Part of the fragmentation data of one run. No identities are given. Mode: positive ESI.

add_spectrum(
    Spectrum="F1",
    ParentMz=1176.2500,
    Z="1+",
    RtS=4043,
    data=[(623.9324, 1000), (624.9061, 678), (622.9356, 423), (552.8345, 163), (553.8541, 157), (554.8627, 58)]
)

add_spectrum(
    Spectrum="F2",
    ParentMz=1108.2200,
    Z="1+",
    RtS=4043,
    data=[(554.6129, 1000), (553.6096, 697), (555.6162, 667), (556.6185, 163), (552.6066, 149), (297.3345, 46)]
)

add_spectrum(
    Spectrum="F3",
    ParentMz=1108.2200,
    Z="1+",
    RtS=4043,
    data=[(554.8213, 1000), (555.7955, 666), (553.8563, 637), (556.7720, 166), (552.8683, 157)]
)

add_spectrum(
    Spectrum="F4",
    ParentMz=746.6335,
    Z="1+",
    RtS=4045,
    data=[(552.7971, 1000), (728.9546, 192), (605.7623, 191), (184.1178, 68), (728.0586, 57), (553.4613, 53)]
)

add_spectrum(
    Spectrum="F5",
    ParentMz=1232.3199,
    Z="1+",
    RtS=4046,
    data=[(680.9725, 1000), (679.9924, 233), (552.8231, 161), (678.9807, 86)]
)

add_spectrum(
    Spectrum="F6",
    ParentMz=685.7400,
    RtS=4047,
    data=[(554.6127, 1000), (553.6092, 379), (132.1378, 176), (685.7400, 92), (133.1413, 64), (552.6066, 59)]
)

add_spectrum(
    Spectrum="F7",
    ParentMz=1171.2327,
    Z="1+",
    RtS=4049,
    data=[(583.6827, 1000), (584.6575, 766), (1153.4329, 132), (568.7465, 114), (610.7134, 108), (582.7120, 107), (567.6866, 92), (1139.3507, 88), (618.9592, 81), (620.0485, 74), (585.8667, 65), (612.8071, 51), (566.7212, 43), (511.6584, 42), (1154.7407, 41), (609.6719, 40)]
)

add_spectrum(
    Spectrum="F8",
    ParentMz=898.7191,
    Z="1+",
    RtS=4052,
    data=[(184.2204, 1000), (881.1956, 654), (880.1669, 466), (714.0134, 186), (615.7188, 130), (616.8247, 123), (840.0841, 104), (841.1298, 97), (504.6737, 84), (863.1770, 79), (882.2190, 73), (641.8345, 72), (866.3136, 45), (838.1956, 44), (839.0519, 44), (765.9894, 41)]
)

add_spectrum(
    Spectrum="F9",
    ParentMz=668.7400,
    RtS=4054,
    data=[(651.0041, 1000), (651.7817, 328), (612.9992, 314), (551.8553, 176), (632.8867, 139), (613.7614, 129), (398.7103, 101), (440.7967, 96), (552.9190, 92), (652.6465, 88), (611.0378, 84), (570.6316, 73), (633.7947, 72), (454.7811, 69), (339.7106, 68), (624.9225, 66), (506.7376, 62), (524.6927, 58)]
)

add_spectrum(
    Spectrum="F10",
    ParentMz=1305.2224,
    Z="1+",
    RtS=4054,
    data=[(1287.4397, 1000), (552.8521, 609), (746.6384, 472), (753.9440, 354), (700.2601, 312), (752.9832, 286), (1127.2129, 239), (1286.6157, 228), (758.5352, 214), (1272.6752, 208), (702.6060, 204), (966.9625, 202), (678.7766, 177), (562.9078, 174), (744.7112, 165), (729.6375, 163), (966.2722, 163), (1270.3958, 161)]
)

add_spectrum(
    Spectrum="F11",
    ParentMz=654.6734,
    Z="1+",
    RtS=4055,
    data=[(636.8997, 1000), (635.9333, 284), (637.9645, 284), (596.8842, 257), (623.0634, 209), (608.9742, 182), (597.9296, 154), (589.9428, 154), (598.7866, 150), (619.9061, 147), (191.1964, 137), (601.9777, 104), (594.8401, 99), (582.8702, 98), (553.9202, 92), (583.9059, 78)]
)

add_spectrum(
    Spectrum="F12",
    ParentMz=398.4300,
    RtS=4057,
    data=[(300.3251, 1000), (328.3563, 969), (398.4341, 140), (282.3148, 47)]
)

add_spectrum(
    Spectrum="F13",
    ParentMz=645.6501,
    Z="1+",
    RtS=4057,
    data=[(627.9054, 1000), (561.7549, 138), (505.7070, 135), (519.7476, 120), (491.6904, 112), (449.6642, 111), (609.8805, 107), (477.7043, 107), (463.6812, 105), (627.1642, 97), (547.7407, 89), (589.8552, 78), (575.8285, 73), (533.7470, 66), (587.8663, 63), (543.8179, 54), (628.6603, 51), (529.7641, 50)]
)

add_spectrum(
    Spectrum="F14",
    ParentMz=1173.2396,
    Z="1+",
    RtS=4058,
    data=[(621.9393, 1000), (620.8690, 834), (612.7201, 597), (1155.3777, 450), (1141.4705, 432), (553.0835, 378), (553.8860, 368), (570.6608, 309), (584.6343, 272), (568.7880, 251), (598.6646, 223), (586.7327, 210), (583.8729, 143), (1115.4022, 138), (596.7178, 136), (610.8924, 125), (585.7087, 115), (546.5961, 114)]
)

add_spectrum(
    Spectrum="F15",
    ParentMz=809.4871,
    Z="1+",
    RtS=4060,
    data=[(792.0017, 1000), (792.7472, 973), (753.8646, 562), (340.1675, 559), (790.9202, 530), (750.8459, 501), (749.8177, 239), (753.0326, 133), (685.9515, 78), (553.3096, 70), (751.8800, 63), (434.2028, 60), (773.7178, 58), (735.9208, 55), (763.0497, 54), (800.7074, 51), (781.2488, 43), (418.4611, 41)]
)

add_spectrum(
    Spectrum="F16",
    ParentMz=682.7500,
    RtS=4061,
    data=[(665.0709, 1000), (551.8987, 300), (664.0676, 289), (665.8226, 264), (647.6776, 145), (610.6378, 116), (618.9972, 107), (561.9345, 102), (624.9923, 92), (626.7970, 89), (438.6558, 87), (321.6762, 83), (622.1985, 83), (646.1609, 80), (635.9448, 79), (542.6473, 74), (560.7547, 73), (493.6908, 72)]
)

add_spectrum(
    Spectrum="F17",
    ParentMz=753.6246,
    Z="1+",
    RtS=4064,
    data=[(641.5034, 1000), (697.5654, 484), (753.6284, 108), (585.4413, 96)]
)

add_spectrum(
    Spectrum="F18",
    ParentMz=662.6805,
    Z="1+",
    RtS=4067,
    data=[(662.6722, 1000), (368.3878, 115), (644.6671, 100), (109.1009, 75), (95.0853, 70), (312.3248, 66), (123.1164, 53), (97.1009, 44), (111.1165, 34), (294.3142, 30), (284.2941, 24), (137.1317, 23), (396.4176, 20), (634.6871, 18), (151.1477, 18), (606.5399, 18), (266.2832, 17), (121.1010, 15)]
)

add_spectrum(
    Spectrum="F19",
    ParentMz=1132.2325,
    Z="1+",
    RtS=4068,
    data=[(580.8391, 1000), (552.8207, 769), (527.5785, 133), (529.5363, 101), (579.8421, 94), (571.6533, 91), (545.6621, 91), (1114.3322, 71), (553.8655, 65), (502.5842, 48), (1075.3126, 43), (578.8922, 40)]
)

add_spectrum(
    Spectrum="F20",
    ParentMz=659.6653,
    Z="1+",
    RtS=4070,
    data=[(641.8746, 1000), (623.7898, 136), (603.7583, 114), (640.8924, 112), (642.7823, 85), (601.8417, 84), (351.4086, 68), (613.9561, 66), (571.8013, 64), (477.7082, 61), (365.4434, 59), (533.8118, 56), (575.8071, 56), (599.8556, 55), (505.7076, 53), (617.7087, 53), (519.6787, 51), (323.3952, 48)]
)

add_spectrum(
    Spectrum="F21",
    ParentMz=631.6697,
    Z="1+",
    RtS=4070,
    data=[(613.8189, 1000), (614.8134, 90), (575.7596, 75), (612.8571, 65), (573.8168, 65), (571.7590, 59), (603.8942, 55), (599.8787, 49), (595.8427, 48), (519.6763, 47), (477.7097, 45), (518.7198, 44), (151.1109, 44), (585.8215, 41)]
)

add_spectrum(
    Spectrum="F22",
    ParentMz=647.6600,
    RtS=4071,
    data=[(629.9056, 1000), (611.8971, 279), (628.9233, 139), (591.7499, 105), (534.7553, 98), (589.9040, 78), (630.8879, 56), (563.9120, 46), (571.8624, 44)]
)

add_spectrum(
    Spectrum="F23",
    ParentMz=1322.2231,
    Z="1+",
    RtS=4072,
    data=[(1304.4120, 1000), (735.8260, 397), (771.0438, 347), (552.7530, 232), (761.9440, 200), (1262.3687, 192), (719.8127, 182), (760.8365, 181), (1237.4000, 171), (769.9792, 165), (709.9008, 160), (501.5423, 157), (710.8453, 149), (693.7565, 149), (737.8395, 135), (998.3197, 125), (641.9133, 125), (1058.2876, 116)]
)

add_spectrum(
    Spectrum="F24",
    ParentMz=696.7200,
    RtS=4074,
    data=[(678.9493, 1000), (679.8843, 164), (678.0057, 115), (639.8422, 101), (662.9494, 85), (595.8710, 75), (638.9069, 74), (640.7901, 74), (441.2242, 64), (641.7566, 53), (660.9203, 49), (636.9265, 41)]
)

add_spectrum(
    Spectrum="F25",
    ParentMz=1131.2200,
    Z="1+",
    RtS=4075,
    data=[(579.8597, 1000), (578.8385, 811), (553.8202, 655), (552.8529, 640), (1113.3561, 76), (554.7488, 73), (570.6750, 69), (544.6414, 68), (577.8452, 50), (502.5496, 47), (569.7712, 46), (543.6249, 45), (1074.2605, 41)]
)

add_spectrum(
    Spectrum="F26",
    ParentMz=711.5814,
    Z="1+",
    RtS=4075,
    data=[(599.4575, 1000), (543.3949, 493), (695.6794, 347), (696.6829, 186), (487.3321, 102), (655.5197, 46), (638.6586, 44)]
)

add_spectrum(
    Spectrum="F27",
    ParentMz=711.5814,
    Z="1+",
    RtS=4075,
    data=[(655.7224, 1000), (695.9523, 125), (599.6712, 106), (696.9497, 91), (656.5581, 50)]
)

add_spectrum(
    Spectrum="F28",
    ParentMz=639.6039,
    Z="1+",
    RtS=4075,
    data=[(201.1759, 1000), (399.3885, 320), (173.1376, 299), (622.8403, 289), (202.1892, 180), (622.0117, 87), (242.2741, 81), (219.2403, 80), (145.1432, 75), (174.1519, 74), (231.1659, 57), (158.1740, 42)]
)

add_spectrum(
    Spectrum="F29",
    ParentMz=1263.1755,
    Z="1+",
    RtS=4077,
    data=[(1246.4172, 1000), (713.0281, 810), (677.8048, 596), (712.0918, 412), (703.7502, 375), (553.8866, 374), (553.1055, 369), (660.8902, 369), (659.7246, 364), (1232.4235, 354), (661.6792, 342), (675.8882, 326), (679.8987, 281), (1196.6763, 268), (1204.5010, 253), (528.9709, 240), (1218.3206, 221), (574.9030, 208)]
)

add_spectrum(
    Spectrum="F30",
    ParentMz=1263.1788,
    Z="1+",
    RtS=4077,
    data=[(711.0251, 1000), (1245.4987, 979), (552.8828, 956), (660.3489, 696), (702.9099, 543), (658.7969, 531), (603.7964, 510), (924.6029, 391), (650.7528, 333), (654.7106, 327), (704.8601, 325), (1205.5771, 317), (657.7400, 293), (710.0452, 292), (1203.4789, 276), (553.7416, 268), (521.7267, 263), (711.8221, 260)]
)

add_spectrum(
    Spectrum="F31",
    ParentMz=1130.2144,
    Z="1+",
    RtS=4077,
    data=[(578.6207, 1000), (552.6062, 799), (501.3805, 258), (553.6057, 78), (543.4302, 78), (577.6066, 64), (1106.8202, 43)]
)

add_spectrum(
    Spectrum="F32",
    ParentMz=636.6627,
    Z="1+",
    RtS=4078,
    data=[(618.8989, 1000), (590.8585, 488), (619.8568, 228), (578.8542, 134), (523.8057, 97), (601.8717, 77), (617.9285, 72), (522.7876, 55), (576.8872, 54), (580.9154, 48), (606.9379, 45)]
)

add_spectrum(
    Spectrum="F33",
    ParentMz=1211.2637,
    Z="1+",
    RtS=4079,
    data=[(609.7378, 1000), (1194.3887, 356), (625.5955, 227), (626.6179, 188), (607.7617, 130), (601.5073, 112), (624.6796, 109), (874.0869, 108), (627.7617, 100), (651.7137, 99), (607.0775, 85), (1152.3594, 76), (610.6394, 72), (623.6903, 71), (635.7543, 66), (660.8511, 65), (873.0015, 57), (621.9551, 49)]
)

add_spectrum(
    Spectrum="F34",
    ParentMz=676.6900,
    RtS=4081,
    data=[(659.9038, 1000), (658.9565, 732), (641.8412, 115), (620.8828, 90), (644.9934, 87), (658.0387, 70), (648.9797, 69), (619.0369, 68), (640.8169, 40)]
)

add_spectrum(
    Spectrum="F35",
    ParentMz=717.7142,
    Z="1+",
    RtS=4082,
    data=[(699.9379, 1000), (661.8456, 446), (698.9736, 317), (660.8528, 177), (671.9521, 154), (681.9213, 144), (700.9242, 100), (657.8712, 76), (576.8293, 69), (659.9281, 66), (685.9261, 53), (701.9583, 50), (643.9017, 47), (377.4408, 42)]
)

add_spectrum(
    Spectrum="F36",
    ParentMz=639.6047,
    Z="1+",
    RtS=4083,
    data=[(201.2154, 1000), (621.8545, 450), (173.2054, 372), (620.8677, 163), (399.4711, 140), (622.8946, 131), (202.0083, 97), (219.2280, 85), (243.2624, 69), (217.2606, 67), (604.9226, 57), (158.0903, 56), (582.8364, 41), (231.2521, 41)]
)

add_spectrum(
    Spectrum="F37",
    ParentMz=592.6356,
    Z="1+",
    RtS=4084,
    data=[(574.8136, 1000), (575.8207, 318), (494.7458, 232), (562.9555, 172)]
)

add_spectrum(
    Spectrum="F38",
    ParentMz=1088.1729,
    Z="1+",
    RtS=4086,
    data=[(501.5377, 1000), (552.7865, 221), (1070.0724, 192), (502.6145, 139), (536.7582, 123), (529.6222, 81), (1028.0369, 66), (527.5468, 56), (526.6146, 45), (1071.1049, 43), (503.7174, 43), (500.7730, 43), (445.5224, 42)]
)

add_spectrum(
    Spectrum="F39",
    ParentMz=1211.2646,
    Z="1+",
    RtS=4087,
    data=[(624.7441, 1000), (626.6896, 632), (625.6835, 555), (1193.3817, 504), (623.6860, 457), (650.6985, 411), (622.6970, 403), (610.6564, 357), (608.7367, 270), (609.6663, 217), (621.7601, 209), (652.7363, 191), (873.0265, 185), (582.6942, 155), (649.7504, 130), (1151.3241, 129), (607.7059, 122), (651.5812, 106)]
)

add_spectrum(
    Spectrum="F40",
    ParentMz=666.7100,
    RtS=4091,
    data=[(648.8968, 1000), (631.8620, 674), (649.8614, 480), (647.9409, 431), (594.8535, 333), (630.8664, 281), (595.9053, 226), (610.7263, 203), (311.3606, 113), (605.8305, 98), (203.2075, 96), (632.9178, 92), (608.8626, 90), (606.9167, 80), (590.9280, 68), (613.8753, 65), (634.9125, 65), (609.7248, 58)]
)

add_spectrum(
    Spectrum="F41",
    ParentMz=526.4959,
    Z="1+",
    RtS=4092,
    data=[(526.4965, 1000), (511.4701, 8)]
)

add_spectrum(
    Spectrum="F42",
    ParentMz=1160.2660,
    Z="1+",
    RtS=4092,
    data=[(608.6682, 1000), (552.6061, 621), (300.3252, 128), (296.3304, 46)]
)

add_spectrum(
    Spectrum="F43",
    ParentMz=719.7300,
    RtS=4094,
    data=[(662.8634, 1000), (701.9342, 859), (663.8170, 616), (700.9685, 454), (578.8021, 226), (661.8842, 172), (702.9510, 155), (683.9998, 103), (659.9182, 92), (184.1470, 59), (688.0349, 57), (687.0646, 54), (660.9131, 50), (673.0321, 49), (645.9434, 48), (525.7579, 46), (675.0104, 44), (647.9061, 43)]
)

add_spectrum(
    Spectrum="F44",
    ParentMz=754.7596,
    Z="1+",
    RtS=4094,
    data=[(737.9608, 1000), (699.7864, 729), (698.8125, 403), (736.9841, 229), (739.0059, 126), (697.9128, 123), (695.7114, 103), (643.7485, 94), (696.8539, 81), (364.3851, 78), (723.9457, 73), (654.9241, 70), (391.4189, 70), (629.9128, 65), (709.9651, 61), (711.9967, 60), (719.9524, 60), (672.9948, 50)]
)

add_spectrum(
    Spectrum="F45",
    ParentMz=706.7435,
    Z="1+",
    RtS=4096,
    data=[(689.9567, 1000), (688.9868, 545), (690.9849, 509), (649.8995, 131)]
)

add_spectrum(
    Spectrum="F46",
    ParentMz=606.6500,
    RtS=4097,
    data=[(588.8845, 1000), (587.8436, 195), (589.8629, 174), (548.8604, 161), (556.8834, 70), (564.8193, 65), (563.9004, 64), (547.8382, 56), (574.8385, 56), (546.7939, 55), (570.8609, 45), (560.8986, 43)]
)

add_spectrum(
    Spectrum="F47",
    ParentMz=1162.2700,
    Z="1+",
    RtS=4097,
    data=[(609.6719, 1000), (553.6098, 584), (610.6756, 530), (608.6676, 416), (552.6059, 360), (554.6130, 274), (300.3253, 112), (296.3299, 75), (301.3289, 58)]
)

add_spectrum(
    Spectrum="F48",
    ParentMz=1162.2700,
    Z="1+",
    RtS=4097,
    data=[(609.8712, 1000), (610.8630, 579), (608.8956, 478), (553.8000, 434), (552.8159, 225), (554.7881, 220)]
)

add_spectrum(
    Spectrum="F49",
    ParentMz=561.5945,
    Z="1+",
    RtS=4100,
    data=[(543.7567, 1000), (463.6738, 137), (435.6939, 136), (505.7178, 134), (477.7094, 130), (542.7905, 128), (491.7628, 95), (123.1424, 84), (525.6843, 74), (179.1763, 53), (515.8055, 51), (544.6324, 51), (417.6788, 50), (503.6628, 47), (459.6768, 40)]
)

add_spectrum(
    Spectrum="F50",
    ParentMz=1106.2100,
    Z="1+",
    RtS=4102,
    data=[(553.6095, 1000), (554.6125, 494), (552.6060, 488)]
)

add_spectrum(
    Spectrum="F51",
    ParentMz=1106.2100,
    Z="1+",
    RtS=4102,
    data=[(553.8564, 1000), (554.8231, 518), (552.8884, 507)]
)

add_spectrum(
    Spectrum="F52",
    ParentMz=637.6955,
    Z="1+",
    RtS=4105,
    data=[(637.7047, 1000), (300.3253, 270), (356.3874, 222), (620.6635, 92), (426.4296, 70), (338.3773, 60), (619.6828, 47), (282.3143, 46), (574.6313, 42), (590.6536, 40), (352.3942, 33), (328.3568, 25), (296.3283, 25), (315.3488, 18), (381.4238, 17), (122.9725, 17), (217.8120, 16), (210.1120, 15)]
)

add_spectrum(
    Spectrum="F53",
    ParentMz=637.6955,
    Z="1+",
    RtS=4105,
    data=[(620.9221, 1000), (621.9045, 421), (619.9548, 145), (338.6590, 107), (590.9120, 93), (592.8295, 82), (173.1774, 79), (582.8093, 63), (575.1545, 59), (436.7479, 50), (371.6624, 49), (604.0112, 43), (426.6998, 42), (591.8809, 42)]
)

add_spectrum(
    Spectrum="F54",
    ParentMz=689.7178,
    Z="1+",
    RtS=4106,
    data=[(672.9262, 1000), (671.9377, 204), (673.8940, 198), (654.8832, 116), (634.7982, 116), (632.8751, 70), (662.9257, 57), (658.9639, 51), (630.8026, 41), (644.9465, 40), (645.9370, 40)]
)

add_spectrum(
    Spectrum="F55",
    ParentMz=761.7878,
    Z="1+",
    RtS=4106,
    data=[(743.9750, 1000), (184.1151, 639), (744.9011, 205), (743.0347, 192), (185.0561, 136), (705.9990, 119), (726.0083, 107), (703.9672, 90), (591.8993, 79), (716.0184, 66), (701.9542, 65), (689.9744, 62), (662.0057, 56), (525.8431, 53), (730.0677, 51), (732.0394, 46), (728.0323, 45)]
)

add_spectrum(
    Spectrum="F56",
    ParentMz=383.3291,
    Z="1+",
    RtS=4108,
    data=[(157.1503, 1000), (327.2302, 590), (243.2974, 578), (229.2906, 401), (95.1097, 294), (281.3024, 284), (215.2323, 252), (283.3358, 244), (301.7857, 213), (147.1508, 210), (273.2521, 182), (297.3428, 166), (175.1729, 161), (299.7527, 149), (280.3315, 139), (225.2803, 136)]
)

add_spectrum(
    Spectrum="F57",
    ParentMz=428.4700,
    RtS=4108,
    data=[(428.4724, 1000), (340.3839, 299), (358.3941, 209), (339.3804, 178), (357.3908, 119), (341.3932, 48), (338.3765, 38), (342.3985, 21), (356.3868, 15)]
)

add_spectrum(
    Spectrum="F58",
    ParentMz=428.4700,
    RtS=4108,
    data=[(359.2856, 1000), (410.7698, 266), (372.6519, 215), (385.4091, 197), (212.9459, 197), (360.2029, 183), (172.1593, 115), (245.2673, 89)]
)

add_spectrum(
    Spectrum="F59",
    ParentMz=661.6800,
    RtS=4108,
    data=[(643.8782, 1000), (605.7632, 295), (642.8864, 215), (625.8775, 173), (644.7894, 112), (604.8566, 88), (603.8120, 67), (619.9092, 48), (601.8694, 41), (629.8572, 41)]
)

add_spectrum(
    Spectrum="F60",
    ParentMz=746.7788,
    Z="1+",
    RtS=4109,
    data=[(729.9810, 1000), (553.7953, 607), (729.0084, 249), (606.7173, 224), (552.8503, 118), (711.9357, 87), (184.1708, 80), (730.9580, 78), (687.8922, 55), (691.8962, 54), (689.9204, 54), (715.9254, 50)]
)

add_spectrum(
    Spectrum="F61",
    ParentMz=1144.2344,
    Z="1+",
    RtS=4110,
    data=[(592.8781, 1000), (566.8188, 980), (578.8572, 917), (557.6551, 617), (1126.3970, 478), (552.7810, 425), (583.6910, 364), (585.7444, 296), (582.6561, 181), (540.6499, 180), (1084.3387, 169), (539.7150, 165), (556.7034, 149), (541.7208, 146), (611.6901, 143), (610.7772, 124), (567.7637, 123), (555.7103, 122)]
)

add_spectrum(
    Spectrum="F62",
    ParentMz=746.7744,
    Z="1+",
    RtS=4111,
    data=[(728.9807, 1000), (552.8292, 847), (605.7753, 463), (184.1167, 116), (730.0250, 97), (686.9012, 90), (690.8457, 68), (710.9525, 65), (714.9927, 64), (688.8436, 57), (672.9918, 40)]
)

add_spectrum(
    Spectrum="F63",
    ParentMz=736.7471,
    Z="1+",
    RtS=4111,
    data=[(681.7605, 1000), (719.9349, 547), (720.9219, 174), (702.7726, 133), (719.1317, 113), (679.8843, 106), (607.0018, 101), (701.8544, 90), (706.0049, 65), (675.0504, 63), (569.6000, 63), (625.5328, 56), (611.7575, 53), (583.6666, 43), (639.6660, 42)]
)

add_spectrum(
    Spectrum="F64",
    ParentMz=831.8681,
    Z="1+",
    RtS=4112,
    data=[(814.0581, 1000), (815.0317, 167), (775.9244, 166), (184.1109, 149), (690.9117, 135), (774.0645, 115), (772.1127, 107), (813.1899, 105), (800.0745, 78), (719.0023, 54), (796.1222, 54), (786.0156, 49), (775.3207, 44), (744.0808, 41), (817.2155, 41), (646.7912, 41)]
)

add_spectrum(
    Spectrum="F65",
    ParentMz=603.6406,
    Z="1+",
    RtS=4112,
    data=[(585.8255, 1000), (545.7593, 495), (265.3302, 334), (584.8350, 194), (561.8476, 126), (586.8274, 106), (567.7959, 89), (529.7398, 81), (477.6803, 64), (547.7774, 61), (165.2021, 60), (151.1959, 55), (519.7236, 53), (266.1013, 48), (449.6760, 42), (137.1676, 42)]
)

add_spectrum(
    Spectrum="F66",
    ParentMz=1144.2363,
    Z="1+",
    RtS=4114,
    data=[(594.8392, 1000), (1114.2981, 668), (552.7561, 592), (1128.3566, 211), (561.5945, 209), (580.8627, 201), (585.7072, 170), (566.8162, 138), (579.8185, 108), (593.8647, 94), (567.8331, 87), (553.7649, 85), (559.5897, 70), (584.6902, 69), (568.7880, 68), (578.8372, 65), (608.8779, 65), (622.8706, 62)]
)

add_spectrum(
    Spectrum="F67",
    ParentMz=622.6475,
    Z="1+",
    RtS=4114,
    data=[(267.2675, 1000), (323.3299, 911), (622.6393, 890), (300.3252, 288), (604.6357, 184), (356.3878, 81), (300.2888, 74), (295.2989, 48), (282.3150, 42)]
)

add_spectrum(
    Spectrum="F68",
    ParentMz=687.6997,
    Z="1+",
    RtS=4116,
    data=[(669.9243, 1000), (668.9513, 253), (627.8701, 200), (555.8076, 185), (629.8524, 175), (651.9011, 114), (554.8104, 103), (631.8093, 98), (571.7781, 67), (655.9578, 65), (628.8881, 65), (585.7108, 58), (670.8611, 58), (613.8425, 54), (603.8319, 51), (630.8433, 44), (561.8047, 44), (645.8860, 43)]
)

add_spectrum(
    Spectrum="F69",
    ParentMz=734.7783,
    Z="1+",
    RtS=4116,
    data=[(184.0728, 1000), (734.7697, 283)]
)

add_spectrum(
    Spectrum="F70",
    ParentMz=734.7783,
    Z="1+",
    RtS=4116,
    data=[(716.9535, 1000), (717.9200, 617), (715.9791, 371), (184.1078, 315), (676.9176, 217), (677.8335, 153), (678.8751, 114), (699.9425, 106), (674.9171, 87), (689.9309, 66), (450.5306, 64), (706.0466, 62), (718.6211, 56), (703.0153, 50), (699.0457, 49), (675.7899, 49), (673.8839, 48)]
)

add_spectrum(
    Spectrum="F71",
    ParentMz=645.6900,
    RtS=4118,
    data=[(627.8777, 1000), (626.9001, 159), (587.8267, 109), (609.9411, 96), (628.8953, 93), (561.9037, 77), (519.7778, 72), (603.8887, 70), (477.6590, 62), (589.8418, 58), (585.7971, 43), (165.1800, 42)]
)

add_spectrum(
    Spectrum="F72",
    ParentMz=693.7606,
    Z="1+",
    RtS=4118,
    data=[(675.9559, 1000), (674.9603, 476), (676.9255, 390), (231.2939, 348), (635.9832, 83), (662.0604, 81), (592.9481, 79), (634.9786, 69), (637.8090, 68), (657.8987, 63), (663.0042, 59), (633.9346, 57), (658.9510, 56), (623.8134, 56), (664.0411, 52), (175.1601, 51), (591.9364, 51), (425.6681, 49)]
)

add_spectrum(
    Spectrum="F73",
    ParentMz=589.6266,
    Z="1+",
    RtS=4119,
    data=[(571.7919, 1000), (572.7889, 130), (570.8362, 96), (553.7808, 85), (505.7158, 69), (463.7457, 63), (531.7336, 59), (477.7809, 55), (533.7587, 51), (123.1597, 46), (519.7638, 46), (557.8484, 41)]
)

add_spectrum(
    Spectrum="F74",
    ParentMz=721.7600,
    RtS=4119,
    data=[(703.9890, 1000), (703.0410, 655), (704.9542, 424), (595.5669, 372), (664.8916, 226), (662.9846, 180), (665.9060, 167), (663.9382, 139), (184.2034, 97), (686.0153, 85), (686.9729, 73), (677.1538, 70), (651.8663, 66), (217.2167, 63), (661.1177, 60), (590.8752, 60), (581.7941, 60), (662.0453, 59)]
)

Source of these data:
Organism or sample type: Homo sapiens
MS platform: LTQ Orbitrap Velos
Preparation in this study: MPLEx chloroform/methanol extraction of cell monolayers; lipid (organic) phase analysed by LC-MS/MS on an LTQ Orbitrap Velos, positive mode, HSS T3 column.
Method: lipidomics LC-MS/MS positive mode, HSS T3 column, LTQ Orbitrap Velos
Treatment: icMERS-CoV infection
Time: 24 h
Material: primary human airway epithelial cells
Study: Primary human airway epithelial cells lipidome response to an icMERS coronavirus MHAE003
